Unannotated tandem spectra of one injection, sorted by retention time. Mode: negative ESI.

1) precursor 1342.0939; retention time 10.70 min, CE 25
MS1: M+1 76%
200.779 (114), 255.234 (309), 281.250 (999), 541.503 (115), 744.559 (749)

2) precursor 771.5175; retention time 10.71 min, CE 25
168.043 (34), 281.250 (999), 282.253 (668), 506.327 (23), 507.330 (33)

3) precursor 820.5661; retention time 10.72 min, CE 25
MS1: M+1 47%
122.980 (25), 168.043 (83), 188.977 (42), 224.069 (42), 259.244 (37), 263.716 (30), 269.250 (44), 270.250 (39), 281.249 (732), 283.265 (476), 285.260 (61), 303.233 (340), 304.979 (27), 307.264 (35), 309.280 (164), 329.249 (999), 357.281 (45), 508.342 (68), 760.575 (51), 770.575 (155)

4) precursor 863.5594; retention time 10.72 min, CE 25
78.958 (76), 96.969 (22), 152.996 (112), 223.001 (72), 229.196 (44), 230.199 (30), 241.012 (353), 281.250 (456), 283.241 (170), 283.266 (232), 284.247 (207), 297.038 (63), 301.902 (35), 327.190 (37), 327.234 (790), 328.238 (658), 404.268 (20), 417.245 (22), 419.258 (197), 474.336 (47), 475.340 (53), 492.347 (200), 493.353 (217), 581.312 (143), 599.323 (39), 803.583 (711), 863.569 (999)

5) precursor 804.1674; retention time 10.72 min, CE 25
168.043 (34), 253.218 (111), 255.234 (415), 281.250 (999), 283.265 (28), 480.312 (45), 744.558 (386)

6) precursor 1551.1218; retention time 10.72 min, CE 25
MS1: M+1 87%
77.925 (97), 129.353 (112), 148.728 (117), 192.270 (101), 281.250 (263), 283.270 (835), 284.271 (155), 301.886 (93), 305.248 (297), 327.234 (999), 328.237 (303), 474.704 (116), 790.544 (678), 791.542 (524), 794.430 (127), 1073.226 (119)

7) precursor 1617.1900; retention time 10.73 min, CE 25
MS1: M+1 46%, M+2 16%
255.233 (27), 281.250 (999), 282.253 (267), 307.265 (41), 506.326 (38), 770.574 (379), 771.577 (357)

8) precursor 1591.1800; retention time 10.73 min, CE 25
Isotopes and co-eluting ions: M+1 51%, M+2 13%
168.042 (25), 253.218 (49), 255.233 (171), 256.237 (37), 281.250 (999), 282.253 (241), 506.328 (37), 744.558 (213), 745.562 (193), 770.574 (226), 771.577 (216)

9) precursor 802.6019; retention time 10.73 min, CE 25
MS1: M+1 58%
78.958 (43), 152.995 (22), 168.043 (41), 224.071 (33), 229.197 (54), 253.218 (167), 267.234 (999), 279.234 (150), 281.250 (483), 283.242 (294), 327.234 (680), 419.260 (30), 474.336 (73), 478.337 (24), 492.347 (329), 701.515 (34), 742.580 (589)

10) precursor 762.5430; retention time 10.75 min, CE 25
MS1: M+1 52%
241.218 (40), 253.218 (91), 255.234 (137), 285.260 (73), 327.233 (46), 329.250 (999), 357.283 (26), 432.289 (51), 450.301 (136), 702.545 (85), 762.547 (208)

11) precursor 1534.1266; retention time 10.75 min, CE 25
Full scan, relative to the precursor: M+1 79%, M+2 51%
78.958 (59), 101.570 (33), 108.329 (29), 129.007 (27), 129.102 (31), 196.037 (51), 231.213 (47), 234.248 (32), 255.232 (34), 257.228 (160), 281.248 (75), 285.260 (183), 293.749 (39), 301.219 (752), 302.222 (38), 303.234 (64), 311.277 (57), 329.250 (886), 329.294 (67), 355.266 (400), 418.274 (87), 435.153 (33), 436.285 (269), 464.317 (175), 748.532 (999), 749.518 (49), 774.547 (195)

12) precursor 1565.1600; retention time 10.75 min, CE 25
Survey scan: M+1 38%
85.805 (57), 92.751 (52), 118.971 (52), 119.525 (53), 126.492 (51), 163.022 (54), 253.219 (156), 254.222 (68), 255.234 (476), 256.237 (108), 281.250 (999), 282.252 (307), 283.264 (91), 330.247 (83), 358.273 (63), 693.036 (59), 744.559 (585), 745.562 (556), 825.328 (59), 1251.383 (67)

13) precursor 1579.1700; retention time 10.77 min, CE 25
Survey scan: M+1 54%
90.020 (57), 93.103 (61), 98.290 (58), 157.888 (61), 200.106 (66), 253.219 (85), 255.234 (284), 256.237 (81), 269.250 (759), 270.253 (127), 279.235 (183), 281.250 (999), 282.251 (280), 283.266 (185), 357.282 (113), 489.854 (67), 666.112 (64), 732.559 (380), 733.563 (302), 744.562 (78), 770.572 (371), 771.578 (334), 793.558 (88)

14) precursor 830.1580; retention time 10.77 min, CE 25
168.044 (27), 253.219 (36), 255.234 (39), 279.234 (221), 281.250 (999), 283.266 (82), 307.266 (74), 506.329 (34), 770.574 (379)

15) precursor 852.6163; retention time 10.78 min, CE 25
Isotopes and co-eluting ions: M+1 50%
79.960 (69), 93.904 (62), 285.259 (85), 301.903 (102), 303.234 (594), 327.236 (113), 329.250 (999), 506.362 (102), 792.594 (813)

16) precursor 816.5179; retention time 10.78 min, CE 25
78.958 (83), 140.012 (121), 152.996 (96), 196.039 (62), 201.840 (53), 253.219 (67), 267.234 (673), 279.234 (130), 280.238 (66), 281.250 (755), 283.243 (322), 285.259 (258), 301.220 (328), 305.249 (269), 306.253 (379), 307.257 (153), 309.281 (791), 327.234 (842), 329.250 (999), 418.271 (65), 436.287 (170), 506.329 (155), 628.008 (48), 729.540 (115), 748.533 (607), 754.184 (47), 756.567 (615), 789.528 (48)

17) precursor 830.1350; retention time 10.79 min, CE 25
168.043 (26), 224.069 (25), 253.219 (34), 255.234 (48), 279.234 (454), 281.250 (999), 283.265 (157), 307.265 (72), 506.334 (40), 770.573 (447)

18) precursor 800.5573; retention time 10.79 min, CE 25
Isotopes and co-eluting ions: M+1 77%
140.011 (28), 196.038 (27), 213.963 (25), 257.228 (25), 267.234 (51), 279.234 (267), 281.250 (52), 293.249 (68), 311.276 (157), 355.266 (999), 444.290 (59), 462.302 (190), 740.563 (120), 800.561 (225)

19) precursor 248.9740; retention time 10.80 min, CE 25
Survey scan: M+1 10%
248.974 (999)

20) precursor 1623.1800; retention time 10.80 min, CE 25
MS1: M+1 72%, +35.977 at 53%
88.435 (183), 121.902 (217), 131.431 (236), 145.982 (202), 180.465 (180), 182.261 (189), 255.234 (468), 281.251 (999), 282.255 (406), 301.876 (336), 301.957 (338), 327.234 (745), 744.556 (325), 745.555 (398), 802.583 (404), 803.578 (369), 888.203 (218), 1025.377 (233)

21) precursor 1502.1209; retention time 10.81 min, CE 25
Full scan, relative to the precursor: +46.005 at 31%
78.958 (29), 140.011 (25), 255.234 (509), 281.250 (999), 301.945 (26), 452.283 (36), 716.526 (401)

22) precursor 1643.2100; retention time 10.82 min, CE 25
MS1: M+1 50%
76.758 (86), 82.783 (74), 100.661 (95), 105.200 (95), 196.307 (82), 207.415 (88), 279.234 (732), 280.236 (164), 281.250 (999), 282.255 (157), 283.265 (130), 301.880 (95), 307.266 (399), 308.272 (139), 354.180 (90), 770.572 (451), 771.577 (283), 796.593 (315), 797.594 (302)

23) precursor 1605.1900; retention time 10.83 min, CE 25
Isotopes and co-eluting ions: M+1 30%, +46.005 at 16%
90.937 (65), 116.060 (79), 123.021 (74), 269.249 (335), 270.253 (140), 279.235 (430), 280.243 (74), 281.250 (999), 282.252 (214), 307.261 (93), 357.283 (94), 529.805 (79), 758.575 (300), 759.576 (290), 770.574 (396), 771.580 (249)

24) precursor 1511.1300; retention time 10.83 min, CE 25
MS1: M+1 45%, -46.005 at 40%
103.671 (51), 111.796 (52), 128.016 (57), 151.828 (56), 181.928 (57), 255.234 (187), 279.234 (181), 281.250 (475), 282.252 (149), 304.605 (66), 305.249 (999), 306.254 (265), 329.253 (85), 436.283 (115), 436.648 (50), 505.682 (63), 523.471 (57), 581.771 (55), 674.532 (57), 716.525 (111), 717.531 (66), 724.533 (327), 725.535 (291), 955.373 (69), 1481.554 (74)

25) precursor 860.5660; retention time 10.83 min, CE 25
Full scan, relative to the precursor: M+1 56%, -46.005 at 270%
90.068 (100), 112.864 (104), 112.985 (999), 281.248 (179), 301.948 (426), 309.277 (116), 800.600 (160)

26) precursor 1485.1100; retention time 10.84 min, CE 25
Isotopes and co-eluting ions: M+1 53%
102.113 (62), 183.032 (73), 253.220 (106), 255.234 (458), 279.234 (195), 281.249 (999), 281.282 (80), 282.253 (308), 301.988 (85), 305.249 (695), 306.254 (177), 521.179 (72), 716.526 (255), 717.525 (231), 724.533 (205), 725.541 (193), 1265.697 (99)

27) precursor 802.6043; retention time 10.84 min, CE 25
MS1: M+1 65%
78.958 (51), 152.995 (41), 168.042 (47), 224.069 (47), 229.196 (70), 253.218 (163), 255.233 (46), 267.234 (660), 279.233 (142), 281.250 (505), 283.242 (386), 293.249 (48), 312.278 (20), 327.234 (999), 355.266 (60), 356.271 (66), 357.271 (37), 419.257 (48), 474.337 (112), 492.348 (345), 701.512 (52), 742.578 (540)

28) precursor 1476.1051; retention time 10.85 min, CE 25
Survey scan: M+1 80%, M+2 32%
140.012 (29), 253.218 (21), 255.203 (21), 255.234 (432), 281.249 (999), 282.254 (20), 452.280 (42), 690.512 (21), 716.527 (448)

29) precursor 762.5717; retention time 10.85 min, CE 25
78.958 (23), 140.011 (36), 168.043 (21), 227.202 (30), 241.220 (63), 253.218 (214), 255.234 (999), 269.249 (20), 281.249 (101), 285.259 (50), 299.276 (32), 301.901 (48), 303.234 (172), 327.234 (74), 329.250 (718), 343.266 (650), 418.273 (25), 432.290 (38), 436.284 (83), 446.305 (30), 450.302 (85), 464.318 (65), 476.317 (26), 702.547 (423), 716.526 (33)

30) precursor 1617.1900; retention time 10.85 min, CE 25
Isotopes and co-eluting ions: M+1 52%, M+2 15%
150.853 (65), 253.218 (77), 255.234 (134), 279.234 (653), 280.238 (177), 281.249 (999), 282.254 (219), 283.266 (144), 291.706 (70), 307.265 (136), 411.584 (72), 596.789 (80), 770.574 (608), 771.575 (484), 796.592 (111), 797.598 (112), 863.499 (76)

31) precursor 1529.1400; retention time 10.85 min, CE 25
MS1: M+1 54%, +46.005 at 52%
140.012 (33), 255.234 (275), 256.237 (80), 281.250 (999), 282.253 (306), 452.282 (33), 478.296 (26), 716.526 (184), 717.529 (180), 742.543 (53), 743.544 (39)

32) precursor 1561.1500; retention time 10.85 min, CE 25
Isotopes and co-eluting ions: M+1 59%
110.007 (185), 233.472 (180), 255.237 (200), 281.251 (999), 301.866 (190), 329.250 (587), 330.253 (209), 501.970 (183), 545.723 (204), 716.521 (240), 763.628 (215), 774.542 (387), 775.552 (405), 963.352 (192)

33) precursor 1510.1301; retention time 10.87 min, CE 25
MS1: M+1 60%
140.012 (46), 216.517 (76), 228.698 (40), 243.168 (54), 255.234 (273), 275.769 (44), 279.234 (78), 281.249 (999), 305.249 (539), 319.321 (45), 346.923 (56), 436.285 (65), 445.493 (53), 716.524 (287), 724.530 (262), 742.541 (58)

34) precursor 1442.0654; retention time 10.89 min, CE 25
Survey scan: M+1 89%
253.219 (64), 255.234 (299), 279.234 (95), 281.250 (999), 305.249 (900), 423.027 (56), 716.523 (346), 724.533 (398)

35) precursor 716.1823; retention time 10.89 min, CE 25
140.011 (28), 196.039 (21), 253.218 (69), 255.234 (341), 281.250 (999), 283.265 (24), 452.280 (48)

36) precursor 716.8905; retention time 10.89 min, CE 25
140.011 (31), 196.038 (21), 253.218 (72), 255.234 (346), 256.236 (33), 281.250 (999), 282.253 (102), 283.265 (20), 452.281 (37)

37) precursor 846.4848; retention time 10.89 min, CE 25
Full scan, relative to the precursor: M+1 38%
253.218 (44), 255.233 (127), 279.991 (72), 281.249 (305), 298.002 (201), 298.949 (40), 385.190 (61), 411.207 (162), 536.231 (317), 562.247 (125), 846.482 (999)

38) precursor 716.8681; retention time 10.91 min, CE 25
140.012 (35), 196.038 (24), 253.218 (105), 255.234 (339), 256.237 (32), 281.250 (999), 282.253 (98), 283.265 (31), 452.280 (40)

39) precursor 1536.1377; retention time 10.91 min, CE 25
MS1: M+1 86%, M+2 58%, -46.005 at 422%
78.958 (23), 140.011 (35), 235.495 (27), 253.217 (102), 255.234 (290), 281.250 (999), 282.252 (28), 283.266 (56), 303.234 (123), 304.237 (49), 305.247 (50), 357.277 (21), 452.274 (36), 631.074 (28), 716.528 (282), 742.546 (46), 767.543 (36)

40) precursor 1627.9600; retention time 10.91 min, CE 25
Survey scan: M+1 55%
87.008 (915), 95.837 (211), 100.827 (273), 106.925 (289), 154.050 (284), 177.555 (255), 264.844 (229), 286.303 (291), 290.089 (999), 367.549 (244), 954.365 (256)

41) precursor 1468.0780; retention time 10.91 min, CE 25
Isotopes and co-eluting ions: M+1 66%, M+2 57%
131.927 (100), 131.989 (87), 255.233 (169), 281.250 (933), 305.250 (999), 716.529 (283), 724.531 (149), 742.553 (108), 750.546 (282), 977.427 (108), 1013.083 (108), 1162.746 (96)

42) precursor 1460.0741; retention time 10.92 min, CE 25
140.011 (21), 253.218 (65), 255.234 (128), 281.249 (999), 478.296 (23), 716.527 (174), 742.542 (201)

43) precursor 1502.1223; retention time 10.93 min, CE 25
140.011 (21), 253.218 (108), 255.234 (225), 281.250 (999), 283.264 (36), 452.279 (31), 716.527 (354), 742.542 (68)

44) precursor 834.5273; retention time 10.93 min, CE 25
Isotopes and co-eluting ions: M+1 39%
86.040 (23), 140.012 (38), 141.066 (23), 196.038 (29), 259.244 (54), 281.248 (88), 283.265 (446), 303.234 (999), 327.238 (24), 480.313 (86), 736.752 (23), 766.542 (350), 774.585 (66)

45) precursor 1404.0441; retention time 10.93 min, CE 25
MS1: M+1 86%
162.951 (68), 209.780 (64), 250.953 (63), 253.218 (212), 255.233 (293), 267.234 (818), 281.250 (999), 325.260 (61), 419.907 (63), 436.282 (89), 686.515 (435), 705.208 (73), 716.526 (423), 1034.190 (75), 1149.169 (72)

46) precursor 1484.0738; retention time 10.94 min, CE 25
78.958 (27), 140.011 (51), 196.039 (42), 253.218 (124), 255.234 (245), 259.244 (70), 281.250 (702), 282.251 (28), 283.265 (443), 303.234 (999), 452.280 (30), 480.311 (86), 716.526 (295), 766.542 (461)

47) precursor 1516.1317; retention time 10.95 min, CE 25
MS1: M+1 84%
140.012 (20), 217.035 (20), 281.250 (999), 478.299 (37), 742.543 (293)

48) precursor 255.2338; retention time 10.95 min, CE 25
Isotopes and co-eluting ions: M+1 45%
84.180 (89), 86.223 (96), 99.475 (89), 123.916 (107), 216.116 (99), 253.503 (95), 255.233 (999)

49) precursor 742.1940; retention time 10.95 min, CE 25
140.012 (21), 281.250 (999), 478.296 (38)

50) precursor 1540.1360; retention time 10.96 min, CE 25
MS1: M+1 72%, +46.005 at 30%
91.742 (24), 98.638 (26), 132.138 (30), 154.354 (27), 259.245 (74), 281.249 (167), 282.254 (59), 283.265 (420), 303.234 (999), 480.312 (76), 743.556 (31), 766.543 (474), 1312.248 (30)

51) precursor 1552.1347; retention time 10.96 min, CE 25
78.958 (25), 81.063 (22), 128.244 (20), 140.012 (41), 259.244 (58), 281.249 (93), 282.254 (28), 283.265 (414), 303.234 (999), 304.236 (22), 329.250 (37), 452.891 (22), 480.312 (85), 595.774 (23), 766.543 (502), 1430.940 (29)

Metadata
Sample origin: Homo sapiens
Instrument: ABI Sciex 6600 TripleTOF
Run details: material: Cultured cells; strain: PLC/PRF/5 (PLC) hepatocellular carcinoma cell line; genotype: wild type; chromatography: HILIC; ACQUITY UPLC BEH Amide (100 x 2.1mm,1.7um)
Project: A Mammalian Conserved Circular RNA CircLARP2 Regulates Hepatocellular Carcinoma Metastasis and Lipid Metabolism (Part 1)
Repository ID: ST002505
